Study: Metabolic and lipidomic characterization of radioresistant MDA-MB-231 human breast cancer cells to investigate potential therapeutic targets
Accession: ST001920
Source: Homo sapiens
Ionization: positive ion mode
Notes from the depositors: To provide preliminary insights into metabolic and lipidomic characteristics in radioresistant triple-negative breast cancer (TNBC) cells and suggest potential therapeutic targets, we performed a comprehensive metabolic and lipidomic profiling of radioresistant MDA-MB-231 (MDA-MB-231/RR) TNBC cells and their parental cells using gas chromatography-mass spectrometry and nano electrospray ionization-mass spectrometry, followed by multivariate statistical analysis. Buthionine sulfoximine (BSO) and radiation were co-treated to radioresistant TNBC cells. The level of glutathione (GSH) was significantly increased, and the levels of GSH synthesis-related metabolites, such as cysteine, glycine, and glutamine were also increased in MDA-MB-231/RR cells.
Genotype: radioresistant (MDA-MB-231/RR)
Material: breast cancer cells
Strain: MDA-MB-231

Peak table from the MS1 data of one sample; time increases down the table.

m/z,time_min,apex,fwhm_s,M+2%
1014.9,1.85,2.6e4,7,-
830.5,1.85,2.4e4,2,-
705.4,1.85,2.0e4,8,-
896.0,1.85,3.8e4,3,-
504.6,1.85,2.9e4,4,-
778.3,1.85,2.2e4,4,-
537.1,1.85,2.1e4,9,-
848.5,1.85,2.0e4,2,-
721.6,1.85,2.0e4,2,-
784.8,1.85,3.5e4,1,-
832.0,1.85,2.8e4,9,-
1033.3,1.85,2.5e4,7,-
562.6,1.85,2.1e4,1,-
1168.1,1.85,2.0e4,3,-
625.8,1.85,2.5e4,5,-
815.9,1.85,2.4e4,1,-
592.5,1.85,2.2e4,3,-
895.7,1.85,3.6e4,16,-
704.8,1.85,2.2e4,4,-
579.9,1.85,2.1e4,6,-
639.9,1.85,1.9e4,2,-
720.8,1.86,3.6e4,4,-
834.1,1.86,3.1e4,3,-
626.3,1.86,2.3e4,6,-
719.6,1.86,2.2e4,6,-
812.6,1.86,2.1e4,3,-
821.7,1.86,2.0e4,1,-
592.8,1.86,3.8e4,9,-
1035.6,1.86,3.3e4,4,-
575.6,1.86,2.0e4,2,-
759.0,1.86,3.4e4,3,-
576.7,1.86,3.1e4,7,-
703.6,1.86,3.0e4,9,-
720.1,1.86,2.9e4,1,-
876.6,1.86,2.2e4,3,-
749.5,1.86,2.1e4,3,-
687.7,1.86,2.1e4,5,-
809.5,1.86,2.0e4,5,-
763.9,1.86,2.0e4,3,-
759.4,1.86,3.9e4,18,-
810.5,1.86,3.3e4,6,-
840.8,1.86,3.3e4,1,-
794.5,1.86,2.6e4,6,-
809.0,1.86,2.2e4,5,-
596.2,1.86,2.0e4,8,-
827.0,1.86,2.0e4,2,-
785.0,1.86,4.1e4,11,-
768.5,1.86,3.4e4,3,-
563.0,1.86,2.9e4,1,-
564.4,1.86,2.3e4,4,-
944.3,1.86,2.3e4,3,-
1038.0,1.87,3.5e4,1,-
821.1,1.87,3.4e4,4,-
790.4,1.87,3.0e4,5,-
790.1,1.87,2.9e4,2,-
777.1,1.87,2.7e4,6,-
532.5,1.87,2.3e4,1,-
744.4,1.87,2.2e4,5,-
622.9,1.87,2.1e4,8,-
730.6,1.87,2.1e4,7,-
611.0,1.87,4.1e4,10,-
762.3,1.87,3.3e4,3,-
613.0,1.87,3.3e4,4,-
834.9,1.87,2.8e4,5,-
830.6,1.87,2.0e4,4,-
508.7,1.87,3.2e4,4,-
836.4,1.87,2.6e4,6,-
809.7,1.87,2.3e4,4,-
777.3,1.87,2.2e4,6,-
600.9,1.87,1.9e4,2,-
833.2,1.87,3.2e4,2,-
832.7,1.87,2.7e4,1,-
584.6,1.87,2.6e4,2,-
641.5,1.87,2.3e4,12,-
776.4,1.87,2.2e4,3,-
537.1,1.87,2.1e4,9,-
815.0,1.87,3.3e4,4,-
576.3,1.87,2.6e4,1,-
1041.4,1.87,2.2e4,11,-
838.7,1.87,2.1e4,1,-
744.7,1.87,2.0e4,2,-
1036.6,1.88,3.6e4,4,-
808.2,1.88,2.2e4,3,-
1071.3,1.88,2.0e4,1,-
1014.5,1.88,3.6e4,5,-
822.7,1.88,2.8e4,12,-
577.4,1.88,2.6e4,12,-
522.0,1.88,2.3e4,6,-
677.1,1.88,2.1e4,10,-
704.1,1.88,2.1e4,4,-
763.2,1.88,2.0e4,3,-
783.1,1.88,2.8e4,3,-
721.4,1.88,2.7e4,12,-
835.8,1.88,2.6e4,2,-
807.3,1.88,2.5e4,3,-
843.2,1.88,2.5e4,2,-
986.8,1.88,2.4e4,3,-
1008.9,1.88,3.6e4,2,-
895.5,1.88,3.1e4,1,-
624.4,1.88,2.3e4,4,-
719.8,1.88,2.3e4,2,-
792.3,1.88,2.1e4,5,-
685.9,1.88,2.0e4,5,-
734.0,1.88,1.9e4,2,-
810.8,1.88,2.2e4,4,-
1029.3,1.88,2.2e4,0,-
769.5,1.88,2.0e4,4,-
815.4,1.89,2.8e4,2,-
704.5,1.89,2.8e4,6,-
606.7,1.89,2.3e4,3,-
687.7,1.89,2.2e4,5,-
823.5,1.89,2.1e4,2,-
1039.5,1.89,2.0e4,3,-
826.3,1.89,2.0e4,3,-
823.9,1.89,2.6e4,10,-
796.9,1.89,2.2e4,2,-
532.1,1.89,4.0e4,6,-
762.7,1.89,2.7e4,2,-
480.7,1.89,2.4e4,1,-
828.4,1.89,2.2e4,4,-
1071.7,1.89,2.1e4,4,-
608.8,1.89,3.3e4,4,-
783.5,1.89,2.9e4,5,-
829.6,1.89,2.2e4,1,-
926.4,1.89,2.0e4,1,-
578.3,1.89,3.5e4,3,-
833.7,1.89,2.6e4,4,-
1037.5,1.89,2.4e4,7,-
813.0,1.89,2.2e4,4,-
1043.7,1.89,2.1e4,1,-
808.6,1.90,3.0e4,6,-
835.7,1.90,2.5e4,8,-
842.2,1.90,2.4e4,1,-
522.6,1.90,2.3e4,10,-
684.0,1.90,2.1e4,3,-
537.3,1.90,2.0e4,1,-
734.6,1.90,4.2e4,6,-
815.2,1.90,3.3e4,10,-
834.2,1.90,2.5e4,5,-
779.4,1.90,2.0e4,1,-
606.4,1.90,2.0e4,4,-
1035.9,1.90,3.6e4,4,-
827.9,1.90,2.2e4,1,-
583.0,1.90,2.1e4,7,-
1027.5,1.90,1.9e4,1,-
782.5,1.90,3.3e4,4,-
986.3,1.90,3.0e4,2,-
798.0,1.90,2.5e4,6,-
833.5,1.90,2.0e4,5,-
896.4,1.91,3.2e4,3,-
811.2,1.91,2.7e4,1,-
735.5,1.91,2.3e4,3,-
485.0,1.91,2.0e4,5,-
523.0,1.91,2.0e4,3,-
768.4,1.91,2.5e4,5,-
1168.4,1.91,2.2e4,4,-
747.2,1.91,2.1e4,3,-
782.3,1.91,2.9e4,3,-
832.2,1.91,2.9e4,6,-
718.5,1.91,2.3e4,6,-
685.3,1.91,2.3e4,7,-
747.5,1.91,2.3e4,13,-
565.2,1.91,2.0e4,4,-
895.8,1.91,3.4e4,3,-
823.1,1.91,2.3e4,6,-
579.6,1.91,2.2e4,6,-
806.4,1.91,2.2e4,3,-
824.4,1.91,2.2e4,7,-
817.4,1.91,3.8e4,6,-
1007.2,1.91,2.4e4,3,-
532.2,1.92,2.7e4,4,-
577.5,1.92,2.7e4,6,-
1036.1,1.92,2.6e4,2,-
1056.6,1.92,2.5e4,2,-
809.4,1.92,2.4e4,1,-
623.1,1.92,2.0e4,2,-
1014.4,1.92,4.0e4,5,-
576.5,1.92,2.7e4,1,-
985.1,1.92,2.6e4,3,-
831.1,1.92,2.5e4,5,-
1044.3,1.92,2.0e4,1,-
796.8,1.92,2.8e4,2,-
776.7,1.92,2.6e4,12,-
564.2,1.92,2.5e4,10,-
680.0,1.92,2.2e4,5,-
752.5,1.92,2.0e4,6,-
576.7,1.92,2.9e4,3,-
748.3,1.92,2.6e4,3,-
796.2,1.92,2.5e4,5,-
606.8,1.92,2.0e4,3,-
508.5,1.92,3.1e4,4,-
522.4,1.92,2.0e4,4,-
778.1,1.92,1.9e4,1,-
832.7,1.93,3.4e4,3,-
744.7,1.93,2.4e4,1,-
795.0,1.93,2.4e4,12,-
809.5,1.93,2.3e4,4,-
670.3,1.93,2.3e4,1,-
775.1,1.93,2.9e4,6,-
580.9,1.93,2.2e4,5,-
579.8,1.93,1.9e4,4,-
595.1,1.93,4.0e4,6,-
821.7,1.93,2.9e4,3,-
780.6,1.93,2.4e4,5,-
1014.6,1.93,2.8e4,2,-
641.1,1.93,2.6e4,3,-
812.6,1.93,2.1e4,1,-
504.5,1.93,2.2e4,2,-
1039.6,1.93,2.0e4,2,-
784.4,1.94,3.2e4,1,-
775.5,1.94,2.5e4,11,-
835.1,1.94,2.4e4,6,-
720.1,1.94,2.4e4,1,-
792.4,1.94,2.1e4,2,-
791.3,1.94,2.1e4,7,-
783.5,1.94,2.0e4,3,-
703.5,1.94,3.1e4,5,-
576.2,1.94,3.1e4,1,-
766.1,1.94,2.1e4,2,-
703.0,1.94,2.0e4,5,-
1033.5,1.94,2.1e4,9,-
773.5,1.94,2.3e4,8,-
791.6,1.94,2.0e4,2,-
1015.2,1.94,1.9e4,1,-
617.2,1.95,2.4e4,2,-
744.4,1.95,2.2e4,4,-
1168.2,1.95,2.1e4,2,-
626.2,1.95,2.1e4,1,-
762.6,1.95,3.7e4,5,-
896.5,1.95,3.1e4,5,-
1034.5,1.95,2.1e4,8,-
773.2,1.95,2.0e4,5,-
820.6,1.95,4.2e4,4,-
1035.9,1.95,2.4e4,1,-
733.6,1.95,3.7e4,4,-
578.4,1.95,2.9e4,1,-
625.9,1.95,2.2e4,6,-
1060.2,1.95,2.2e4,1,-
593.3,1.95,2.1e4,1,-
783.4,1.96,2.3e4,11,-
795.0,1.96,2.2e4,3,-
1055.8,1.96,2.0e4,1,-
768.3,1.96,2.8e4,1,-
639.2,1.96,2.0e4,7,-
703.5,1.96,2.9e4,1,-
807.5,1.96,2.3e4,2,-
812.4,1.96,2.2e4,2,-
579.1,1.96,3.0e4,2,-
810.4,1.96,2.8e4,2,-
598.7,1.96,2.1e4,14,-
821.2,1.96,2.9e4,9,-
793.1,1.96,2.1e4,2,-
984.0,1.96,2.0e4,2,-
1027.1,1.96,2.0e4,1,-
593.9,1.97,3.3e4,5,-
806.6,1.97,2.5e4,6,-
986.2,1.97,2.8e4,4,-
611.8,1.97,2.7e4,2,-
814.4,1.97,2.6e4,6,-
480.7,1.97,2.3e4,1,-
1035.1,1.97,2.3e4,5,-
1128.8,1.97,2.0e4,1,-
818.0,1.97,3.9e4,5,-
585.4,1.97,3.4e4,1,-
896.3,1.97,3.1e4,2,-
763.0,1.97,2.6e4,1,-
595.8,1.97,2.5e4,4,-
600.4,1.97,2.3e4,3,-
639.6,1.97,2.2e4,3,-
718.4,1.97,3.9e4,1,-
834.8,1.97,2.3e4,4,-
1042.2,1.97,2.1e4,4,-
688.3,1.98,2.1e4,3,-
748.1,1.98,2.0e4,6,-
596.5,1.98,2.2e4,3,-
1014.2,1.98,4.2e4,12,-
622.8,1.98,2.0e4,1,-
903.8,1.99,2.2e4,3,-
707.8,1.99,2.4e4,1,-
716.5,1.99,2.0e4,2,-
